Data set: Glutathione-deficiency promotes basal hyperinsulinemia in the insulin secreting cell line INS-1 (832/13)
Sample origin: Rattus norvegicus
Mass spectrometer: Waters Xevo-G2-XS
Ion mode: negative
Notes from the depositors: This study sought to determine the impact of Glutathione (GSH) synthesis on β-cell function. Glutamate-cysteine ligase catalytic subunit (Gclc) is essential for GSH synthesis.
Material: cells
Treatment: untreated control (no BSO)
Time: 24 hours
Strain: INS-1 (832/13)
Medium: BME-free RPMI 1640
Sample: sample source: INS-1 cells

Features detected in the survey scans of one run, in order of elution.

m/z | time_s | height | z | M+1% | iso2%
160.840 | 234 | 2.0e4 | - | - | -
201.025 | 234 | 2.0e4 | 1 | 18 | 15
162.838 | 234 | 1.9e4 | - | - | -
255.821 | 234 | 7.3e3 | - | - | -
257.819 | 234 | 7.0e3 | - | - | -
187.008 | 234 | 6.7e3 | 1 | 19 | -
599.320 | 235 | 4.5e4 | - | - | -
253.048 | 235 | 1.0e4 | - | - | -
445.170 | 236 | 5.1e3 | - | - | -
526.397 | 236 | 6.8e3 | - | - | -
241.168 | 237 | 5.2e3 | - | - | -
94.979 | 237 | 6.1e3 | - | - | -
255.232 | 237 | 8.2e3 | - | - | -
121.029 | 238 | 8.1e3 | 1 | 9 | -
164.306 | 239 | 7.5e4 | - | - | -
236.079 | 239 | 1.7e4 | - | - | -
192.051 | 239 | 7.5e3 | - | - | -
571.289 | 239 | 6.1e4 | 1 | 23 | 5
352.123 | 239 | 6.8e3 | - | - | -
173.101 | 239 | 3.5e4 | - | - | -
351.130 | 239 | 2.1e4 | - | - | -
164.919 | 239 | 2.0e4 | - | - | -
103.055 | 239 | 1.7e4 | 1 | 11 | -
283.029 | 239 | 1.5e4 | - | - | -
172.097 | 239 | 1.4e4 | - | - | -
352.128 | 239 | 6.2e3 | - | - | -
256.060 | 239 | 2.0e4 | 1 | 11 | 55
246.074 | 239 | 9.0e3 | - | - | -
215.033 | 240 | 3.0e4 | - | - | -
569.271 | 240 | 1.3e4 | 1 | 25 | -
373.102 | 240 | 6.5e3 | - | - | -
237.087 | 240 | 6.3e3 | - | - | -
464.299 | 240 | 5.0e4 | 1 | 25 | 4
656.396 | 240 | 1.1e4 | 1 | 39 | 10
540.177 | 240 | 5.8e3 | - | - | -
261.041 | 241 | 1.3e4 | - | - | -
390.141 | 241 | 1.1e4 | - | - | -
267.063 | 241 | 8.0e3 | - | - | -
391.137 | 241 | 6.4e3 | - | - | -
360.176 | 241 | 5.5e3 | 1 | 21 | -
288.059 | 241 | 5.3e3 | - | - | -
116.049 | 241 | 5.4e4 | 1 | 8 | -
203.342 | 241 | 2.7e4 | - | - | -
142.065 | 241 | 2.5e4 | 1 | 12 | -
342.166 | 241 | 2.4e4 | - | - | -
371.104 | 241 | 1.6e4 | 1 | 24 | -
159.091 | 241 | 1.3e4 | 1 | 11 | -
298.140 | 241 | 1.0e4 | - | - | -
429.152 | 241 | 8.4e3 | 1 | 36 | -
469.143 | 241 | 7.4e3 | 1 | 29 | -
366.109 | 243 | 1.9e4 | - | - | -
356.158 | 243 | 5.4e3 | - | - | -
317.147 | 244 | 1.2e4 | - | - | -
282.082 | 245 | 1.4e4 | - | - | -
313.097 | 245 | 1.1e4 | - | - | -
305.146 | 245 | 7.9e3 | - | - | -
442.140 | 245 | 6.9e3 | 1 | 29 | -
130.350 | 245 | 7.3e4 | - | - | -
283.163 | 245 | 5.4e4 | 1 | 12 | -
215.033 | 245 | 5.4e4 | 1 | 6 | 30
476.260 | 245 | 3.2e4 | 1 | 18 | -
130.843 | 245 | 3.0e4 | - | - | -
282.085 | 245 | 1.4e4 | - | - | -
414.246 | 245 | 1.4e4 | 1 | 34 | 18
398.106 | 245 | 1.3e4 | - | - | -
343.170 | 245 | 1.1e4 | 1 | 30 | 20
179.055 | 245 | 1.1e4 | - | - | -
477.260 | 245 | 7.4e3 | - | - | -
304.142 | 245 | 5.5e3 | - | - | -
136.107 | 245 | 4.8e4 | - | - | -
349.127 | 245 | 2.6e4 | 1 | 14 | 38
135.103 | 245 | 1.2e4 | - | - | -
309.030 | 246 | 6.2e3 | 1 | 14 | 35
251.071 | 246 | 8.0e4 | - | - | -
160.840 | 246 | 1.3e4 | 1 | 18 | -
343.173 | 246 | 1.1e4 | - | - | -
210.153 | 247 | 7.2e3 | - | - | -
311.182 | 248 | 9.1e3 | - | - | -
162.838 | 248 | 1.2e4 | - | - | -
369.178 | 250 | 5.5e3 | 1 | 24 | -
413.203 | 250 | 2.3e4 | 1 | 21 | 4
431.226 | 250 | 5.1e3 | 1 | 27 | -
216.112 | 251 | 5.7e3 | - | - | -
128.034 | 252 | 1.7e4 | 1 | 8 | -
195.135 | 252 | 1.0e4 | - | - | -
226.150 | 253 | 1.7e4 | - | - | -
295.106 | 253 | 9.3e3 | - | - | -
196.059 | 253 | 6.4e3 | - | - | -
165.032 | 253 | 4.5e4 | 1 | 5 | -
289.131 | 253 | 2.2e4 | - | - | -
157.061 | 253 | 9.5e3 | - | - | -
153.065 | 253 | 7.0e4 | 1 | 7 | -
184.072 | 253 | 6.2e3 | 1 | 21 | -
189.066 | 253 | 6.0e3 | - | - | -
237.056 | 254 | 1.2e4 | - | - | -
333.122 | 254 | 5.8e4 | 1 | 14 | 7
343.172 | 254 | 8.7e3 | 1 | 29 | -
317.148 | 254 | 6.7e3 | 1 | 16 | -
258.079 | 254 | 5.4e3 | - | - | -
198.074 | 255 | 1.3e4 | - | - | -
204.019 | 255 | 1.3e4 | - | - | -
272.099 | 255 | 9.3e3 | - | - | -
583.295 | 255 | 7.2e3 | 1 | 44 | 28
353.122 | 255 | 6.2e3 | - | - | -
130.350 | 255 | 6.3e4 | - | - | -
130.843 | 255 | 2.4e4 | - | - | -
136.106 | 255 | 2.2e4 | - | - | -
206.017 | 255 | 5.2e3 | - | - | -
304.152 | 255 | 7.5e3 | - | - | -
135.103 | 255 | 6.9e3 | - | - | -
300.457 | 256 | 1.4e4 | - | - | -
621.264 | 256 | 1.1e4 | 1 | 28 | 18
806.289 | 256 | 7.8e4 | 1 | 29 | 30
468.188 | 256 | 6.1e4 | 1 | 17 | 14
721.201 | 256 | 4.4e4 | 1 | 24 | 30
305.157 | 256 | 3.2e4 | 1 | 8 | 6
975.343 | 256 | 2.1e4 | 1 | 40 | 45
890.253 | 256 | 1.7e4 | 1 | 31 | 43
1144.394 | 256 | 7.1e3 | 1 | 51 | 60
1059.306 | 256 | 6.8e3 | 1 | 44 | 54
643.256 | 256 | 6.4e3 | 1 | 25 | 22
536.175 | 256 | 5.2e3 | - | - | -
735.216 | 256 | 7.8e4 | 1 | 23 | 27
904.266 | 256 | 2.7e4 | 1 | 34 | 40
636.110 | 256 | 1.3e4 | 1 | 32 | 28
1073.321 | 256 | 1.1e4 | 1 | 44 | 55
988.229 | 256 | 9.0e3 | 1 | 33 | 51
550.190 | 256 | 6.1e3 | 1 | 20 | -
805.163 | 256 | 5.4e3 | - | - | -
650.127 | 256 | 4.0e4 | 1 | 21 | 27
467.059 | 256 | 1.7e4 | 1 | 23 | 24
819.178 | 256 | 1.7e4 | 1 | 26 | 38
383.099 | 256 | 1.2e4 | 1 | 17 | -
1002.244 | 256 | 7.7e3 | 1 | 41 | 51
917.158 | 256 | 7.7e3 | 1 | 34 | 46
734.089 | 256 | 6.5e3 | - | - | -
481.075 | 257 | 6.7e4 | 1 | 14 | 20
664.143 | 257 | 4.9e4 | 1 | 22 | 29
579.053 | 257 | 4.4e4 | 1 | 17 | 26
397.114 | 257 | 2.0e4 | 1 | 14 | 14
833.196 | 257 | 1.7e4 | 1 | 29 | 41
565.037 | 257 | 1.5e4 | 1 | 25 | 32
748.104 | 257 | 1.4e4 | 1 | 27 | 42
762.119 | 257 | 1.3e4 | 1 | 29 | 43
846.083 | 257 | 7.5e3 | 1 | 34 | 54
931.176 | 257 | 5.8e3 | 1 | 38 | 50
593.068 | 257 | 5.1e4 | 1 | 18 | 27
677.029 | 257 | 1.4e4 | 1 | 21 | 38
775.008 | 257 | 9.3e3 | 1 | 25 | 52
663.014 | 257 | 6.8e3 | - | - | -
860.102 | 257 | 6.0e3 | 1 | 36 | 54
760.993 | 257 | 5.4e3 | - | - | -
228.339 | 257 | 5.1e3 | - | - | -
410.002 | 257 | 6.8e4 | 1 | 10 | 19
691.045 | 257 | 1.7e4 | 1 | 20 | 40
395.986 | 257 | 1.5e4 | - | - | -
312.025 | 257 | 1.5e4 | 1 | 11 | 15
493.963 | 257 | 1.5e4 | - | - | -
789.025 | 257 | 8.3e3 | 1 | 27 | 49
689.918 | 257 | 8.1e3 | - | - | -
591.942 | 257 | 7.9e3 | - | - | -
507.979 | 258 | 5.0e4 | 1 | 12 | 27
387.153 | 258 | 2.2e4 | 1 | 17 | 10
743.870 | 258 | 7.2e3 | - | - | -
939.824 | 258 | 9.1e3 | - | - | -
841.848 | 258 | 6.3e3 | - | - | -
925.808 | 258 | 5.5e3 | - | - | -
605.955 | 258 | 2.1e4 | - | - | -
757.884 | 258 | 6.8e3 | - | - | -
326.041 | 259 | 3.8e4 | - | - | -
953.840 | 259 | 7.4e3 | 1 | 25 | 78
855.862 | 259 | 5.9e3 | 1 | 22 | -
1037.804 | 259 | 5.8e3 | - | - | -
328.039 | 259 | 5.2e3 | - | - | -
607.956 | 259 | 7.6e3 | - | - | -
619.972 | 260 | 3.5e4 | 1 | 14 | 37
717.949 | 260 | 2.6e4 | 1 | 17 | 49
703.934 | 260 | 1.9e4 | 1 | 17 | 42
302.063 | 260 | 7.5e3 | - | - | -
316.080 | 260 | 2.8e4 | - | - | -
815.927 | 260 | 9.0e3 | - | - | -
801.911 | 260 | 7.6e3 | - | - | -
658.779 | 260 | 7.1e3 | - | - | -
512.035 | 260 | 5.3e3 | - | - | -
854.736 | 261 | 1.9e4 | 1 | 18 | 66
414.055 | 261 | 5.4e3 | - | - | -
770.773 | 261 | 2.8e4 | - | - | -
672.796 | 261 | 2.3e4 | 1 | 13 | 55
954.712 | 261 | 1.0e4 | 1 | 21 | 43
758.757 | 261 | 6.1e3 | - | - | -
840.719 | 261 | 5.5e3 | - | - | -
588.834 | 261 | 1.4e4 | - | - | -
128.958 | 261 | 1.1e4 | - | - | -
328.900 | 261 | 9.6e3 | - | - | -
756.759 | 261 | 9.6e3 | - | - | -
858.729 | 261 | 5.2e3 | - | - | -
772.773 | 262 | 1.8e4 | - | - | -
952.714 | 262 | 1.4e4 | - | - | -
872.748 | 262 | 1.0e4 | 1 | 17 | -
1050.693 | 262 | 9.5e3 | - | - | -
426.878 | 262 | 8.3e3 | - | - | -
494.955 | 262 | 6.2e3 | - | - | -
868.752 | 262 | 5.5e4 | 1 | 14 | -
1068.705 | 262 | 7.8e3 | - | - | -
1052.692 | 262 | 7.4e3 | 1 | 24 | 44
722.807 | 262 | 5.1e3 | - | - | -
226.936 | 262 | 1.0e4 | - | - | -
622.836 | 262 | 1.0e4 | - | - | -
604.838 | 262 | 9.7e3 | - | - | -
720.813 | 262 | 9.0e3 | - | - | -
702.809 | 262 | 7.6e3 | - | - | -
1148.673 | 262 | 6.5e3 | - | - | -
241.954 | 262 | 6.3e3 | - | - | -
408.874 | 262 | 5.7e3 | - | - | -
1150.671 | 262 | 5.7e3 | 1 | 27 | 56
686.811 | 262 | 4.8e4 | 1 | 12 | 53
1162.689 | 262 | 1.6e4 | 1 | 30 | 101
818.789 | 262 | 9.9e3 | - | - | -
590.836 | 262 | 9.3e3 | - | - | -
918.759 | 262 | 6.3e3 | - | - | -
690.808 | 262 | 6.2e3 | - | - | -
800.785 | 262 | 5.8e3 | - | - | -
1166.683 | 262 | 5.8e3 | - | - | -
524.857 | 262 | 5.7e3 | - | - | -
324.914 | 263 | 7.3e4 | 1 | 6 | 19
980.746 | 263 | 6.8e4 | 1 | 17 | 79
618.845 | 263 | 6.8e4 | 1 | 10 | 41
422.888 | 263 | 5.8e4 | 1 | 8 | 27
926.795 | 263 | 5.2e4 | 1 | 19 | 69
650.873 | 263 | 5.2e4 | 1 | 13 | 9
157.217 | 263 | 4.9e4 | - | - | -
716.822 | 263 | 4.3e4 | 1 | 13 | 48
454.918 | 263 | 4.2e4 | 1 | 8 | -
1078.724 | 263 | 3.9e4 | 1 | 21 | 91
520.866 | 263 | 3.8e4 | 1 | 10 | 33
1024.771 | 263 | 3.8e4 | 1 | 19 | 65
870.750 | 263 | 3.6e4 | 1 | 15 | -
647.132 | 263 | 3.5e4 | - | - | -
451.309 | 263 | 3.5e4 | - | - | -
748.852 | 263 | 3.3e4 | 1 | 16 | 11
814.801 | 263 | 3.0e4 | 1 | 14 | 57
549.135 | 263 | 2.9e4 | - | - | -
1064.709 | 263 | 2.7e4 | 1 | 21 | 77
59.014 | 263 | 2.5e4 | - | - | -
846.830 | 263 | 2.3e4 | 1 | 20 | 17
1176.703 | 263 | 2.2e4 | 1 | 25 | 95
912.778 | 263 | 1.9e4 | 1 | 21 | 64
734.835 | 263 | 1.8e4 | - | - | -
832.813 | 263 | 1.5e4 | - | - | -
437.115 | 263 | 1.4e4 | - | - | -
1010.755 | 263 | 1.3e4 | 1 | 24 | 76
1082.719 | 263 | 1.2e4 | 1 | 22 | 29
538.879 | 263 | 9.9e3 | - | - | -
970.727 | 263 | 9.7e3 | - | - | -
930.793 | 263 | 9.6e3 | - | - | -
1108.737 | 263 | 9.1e3 | 1 | 28 | 81
1042.783 | 263 | 9.0e3 | 1 | 27 | 22
1180.698 | 263 | 8.5e3 | - | - | -
1028.768 | 263 | 8.2e3 | - | - | -
451.411 | 263 | 8.0e3 | - | - | -
1112.724 | 263 | 7.6e3 | - | - | -
633.113 | 263 | 7.1e3 | - | - | -
745.133 | 263 | 6.9e3 | - | - | -
255.258 | 263 | 6.4e3 | - | - | -
1140.760 | 263 | 6.3e3 | - | - | -
1016.738 | 263 | 6.1e3 | - | - | -
453.137 | 263 | 5.8e3 | - | - | -
647.343 | 263 | 5.6e3 | - | - | -
330.897 | 263 | 5.2e3 | - | - | -
433.906 | 263 | 5.1e3 | - | - | -
940.809 | 263 | 6.7e4 | 1 | 19 | 73
353.288 | 263 | 6.3e4 | 1 | 10 | 8
966.731 | 263 | 4.0e4 | 1 | 17 | 76
1038.788 | 263 | 3.6e4 | 1 | 23 | 85
552.896 | 263 | 2.7e4 | 1 | 12 | 8
636.858 | 263 | 2.2e4 | - | - | -
1136.767 | 263 | 2.2e4 | 1 | 27 | 86
886.763 | 263 | 2.1e4 | 1 | 15 | 19
1122.751 | 263 | 1.9e4 | 1 | 31 | 92
984.742 | 263 | 1.6e4 | 1 | 20 | -
944.807 | 263 | 1.3e4 | 1 | 22 | 19
440.903 | 263 | 1.2e4 | - | - | -
916.765 | 263 | 1.1e4 | - | - | -
1014.743 | 263 | 9.6e3 | - | - | -
788.787 | 263 | 8.4e3 | - | - | -
342.925 | 263 | 8.0e3 | - | - | -
1074.754 | 263 | 7.6e3 | - | - | -
1172.734 | 263 | 7.2e3 | 1 | 36 | 82
1126.748 | 263 | 6.6e3 | - | - | -
820.782 | 263 | 6.5e3 | - | - | -
1076.752 | 263 | 6.1e3 | 1 | 35 | -
976.777 | 263 | 5.8e3 | 1 | 29 | 65
1158.715 | 263 | 5.1e3 | 1 | 38 | 98
784.790 | 263 | 5.4e4 | 1 | 14 | 60
356.942 | 263 | 2.7e4 | - | - | -
335.930 | 263 | 8.2e3 | - | - | -
735.906 | 264 | 3.1e4 | 1 | 19 | 53
242.949 | 264 | 1.6e4 | - | - | -
833.884 | 264 | 1.4e4 | 1 | 26 | 62
931.861 | 264 | 6.9e3 | - | - | -
539.952 | 264 | 7.9e4 | 1 | 12 | 31
637.929 | 264 | 4.1e4 | 1 | 14 | 38
721.893 | 264 | 1.6e4 | - | - | -
623.914 | 264 | 1.6e4 | - | - | -
819.869 | 264 | 7.7e3 | - | - | -
723.891 | 264 | 7.3e3 | - | - | -
396.979 | 264 | 6.6e3 | - | - | -
625.912 | 264 | 6.1e3 | - | - | -
1060.740 | 264 | 5.2e3 | - | - | -
525.936 | 264 | 2.5e4 | - | - | -
427.958 | 264 | 2.3e4 | - | - | -
343.998 | 264 | 2.3e4 | - | - | -
527.933 | 264 | 8.2e3 | - | - | -
429.955 | 264 | 6.2e3 | - | - | -
574.816 | 264 | 6.2e3 | - | - | -
329.982 | 264 | 5.7e3 | - | - | -
574.823 | 265 | 5.2e3 | - | - | -
971.801 | 265 | 5.1e3 | - | - | -
434.946 | 265 | 7.2e3 | - | - | -
299.002 | 265 | 6.6e3 | 1 | 23 | -
251.071 | 266 | 1.1e4 | - | - | -
141.016 | 266 | 7.7e3 | - | - | -
299.136 | 267 | 9.9e3 | 1 | 16 | -
230.047 | 267 | 6.8e3 | - | - | -
232.004 | 267 | 6.5e4 | 1 | 6 | 12
216.031 | 268 | 7.4e3 | - | - | -
333.052 | 269 | 6.0e3 | - | - | -
201.025 | 269 | 3.9e4 | - | - | -
181.994 | 269 | 1.0e4 | 1 | 8 | -
139.983 | 270 | 7.6e3 | - | - | -
203.024 | 270 | 5.9e3 | - | - | -
214.071 | 270 | 1.6e4 | - | - | -
302.036 | 270 | 1.2e4 | - | - | -
146.045 | 270 | 8.4e3 | 1 | 14 | -
248.993 | 271 | 1.3e4 | - | - | -
255.232 | 271 | 6.3e3 | 1 | 22 | -
221.976 | 271 | 5.2e3 | - | - | -
187.008 | 271 | 7.6e3 | - | - | -
190.036 | 271 | 8.7e3 | - | - | -
455.185 | 271 | 8.3e3 | 1 | 31 | 9
202.026 | 272 | 7.1e3 | - | - | -
212.223 | 272 | 1.4e4 | - | - | -
248.973 | 273 | 8.0e3 | - | - | -
179.055 | 273 | 6.4e3 | - | - | -
307.085 | 274 | 3.7e4 | 1 | 10 | -
383.067 | 274 | 2.0e4 | - | - | -
277.073 | 274 | 1.7e4 | - | - | -
306.088 | 274 | 7.4e3 | - | - | -
181.069 | 274 | 5.2e3 | - | - | -
215.033 | 274 | 4.2e4 | - | - | -
281.106 | 274 | 1.1e4 | - | - | -
349.095 | 274 | 9.6e3 | 1 | 14 | -
328.045 | 275 | 1.7e4 | 1 | 15 | -
367.456 | 275 | 7.1e3 | - | - | -
487.140 | 275 | 6.5e3 | - | - | -
460.140 | 275 | 9.3e3 | 1 | 26 | -
531.177 | 275 | 9.3e3 | 1 | 28 | 15
558.178 | 275 | 6.6e3 | 1 | 33 | 17
629.216 | 275 | 5.7e3 | 1 | 34 | -
496.165 | 276 | 9.8e3 | 1 | 30 | -
164.071 | 276 | 5.1e4 | 1 | 9 | -
326.125 | 276 | 3.2e4 | 1 | 15 | -
396.006 | 276 | 2.5e4 | 1 | 21 | 26
236.092 | 276 | 2.0e4 | - | - | -
514.173 | 276 | 1.9e4 | 1 | 23 | -
334.110 | 276 | 7.3e3 | 1 | 16 | -
249.022 | 277 | 2.3e4 | - | - | -
496.161 | 277 | 9.4e3 | 1 | 31 | -
278.104 | 277 | 5.8e3 | - | - | -
286.061 | 277 | 1.8e4 | - | - | -
211.130 | 277 | 8.1e3 | - | - | -
596.944 | 277 | 5.8e3 | 1 | 15 | 40
166.017 | 277 | 5.6e3 | - | - | -
106.980 | 277 | 9.8e3 | - | - | -
574.961 | 277 | 6.4e3 | - | - | -
125.008 | 278 | 8.0e4 | - | - | -
124.263 | 278 | 5.5e4 | - | - | -
612.919 | 278 | 3.6e4 | 1 | 13 | 36
489.093 | 278 | 2.4e4 | 1 | 18 | 15
124.745 | 278 | 2.4e4 | - | - | -
775.890 | 278 | 1.9e4 | 1 | 15 | 52
309.111 | 278 | 1.6e4 | 1 | 14 | -
449.948 | 278 | 1.0e4 | - | - | -
938.862 | 278 | 9.7e3 | 1 | 17 | 68
1101.834 | 278 | 5.6e3 | 1 | 22 | 84
307.084 | 278 | 3.8e4 | - | - | -
287.285 | 278 | 1.8e4 | - | - | -
401.069 | 278 | 9.3e3 | 1 | 18 | -
349.090 | 278 | 8.8e3 | - | - | -
290.973 | 278 | 5.2e3 | - | - | -
399.060 | 278 | 2.8e4 | 1 | 17 | -
547.924 | 278 | 1.3e4 | - | - | -
328.106 | 278 | 1.2e4 | - | - | -
306.088 | 278 | 9.2e3 | - | - | -
385.066 | 278 | 8.1e3 | - | - | -
533.906 | 278 | 5.4e3 | - | - | -
311.015 | 279 | 1.6e4 | - | - | -
482.929 | 279 | 1.4e4 | 1 | 13 | 31
251.104 | 279 | 1.3e4 | - | - | -
468.912 | 279 | 6.8e3 | - | - | -
